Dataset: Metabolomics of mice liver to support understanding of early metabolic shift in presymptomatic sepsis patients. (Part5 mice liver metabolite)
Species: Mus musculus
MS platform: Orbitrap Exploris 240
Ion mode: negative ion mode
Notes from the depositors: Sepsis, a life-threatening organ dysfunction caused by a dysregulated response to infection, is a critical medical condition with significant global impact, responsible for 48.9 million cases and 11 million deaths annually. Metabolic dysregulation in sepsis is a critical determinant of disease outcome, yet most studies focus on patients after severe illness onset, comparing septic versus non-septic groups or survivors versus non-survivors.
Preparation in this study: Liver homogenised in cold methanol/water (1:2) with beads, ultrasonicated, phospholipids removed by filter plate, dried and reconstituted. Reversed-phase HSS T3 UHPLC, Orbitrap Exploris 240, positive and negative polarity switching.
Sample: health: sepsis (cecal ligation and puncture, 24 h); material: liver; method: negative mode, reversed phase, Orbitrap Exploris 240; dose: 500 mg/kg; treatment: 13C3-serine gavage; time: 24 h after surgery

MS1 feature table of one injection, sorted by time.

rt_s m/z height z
360 407.157 2.6e5 -
360 458.226 1.5e5 -
360 350.172 1.3e5 -
360 460.223 8.1e4 -
360 267.081 6.1e4 -
361 359.107 3.0e5 -
361 130.087 1.9e5 -
361 393.191 1.2e5 -
361 474.222 1.2e5 -
361 345.039 1.2e5 -
361 344.031 1.2e5 -
361 267.096 1.1e5 -
361 471.208 9.0e4 -
361 334.003 7.0e4 -
361 210.077 6.7e4 -
361 299.034 6.1e4 -
361 89.024 3.6e5 -
361 102.949 2.8e5 -
361 336.170 1.8e5 1
361 363.189 1.0e5 -
361 332.126 1.0e5 -
361 393.178 7.0e4 -
361 411.148 6.6e4 -
361 244.130 5.2e4 -
362 843.495 3.2e5 1
362 582.192 2.3e5 1
362 288.157 1.2e5 -
362 715.365 9.6e4 -
362 291.102 6.6e4 -
363 373.173 1.8e5 -
363 361.155 1.1e5 -
363 321.985 1.1e5 -
363 315.168 9.2e4 -
363 240.135 8.1e4 -
363 308.138 6.5e4 -
363 330.167 6.0e4 -
363 536.200 2.1e5 1
363 318.167 1.8e5 -
363 437.667 1.7e5 2
363 407.144 1.7e5 1
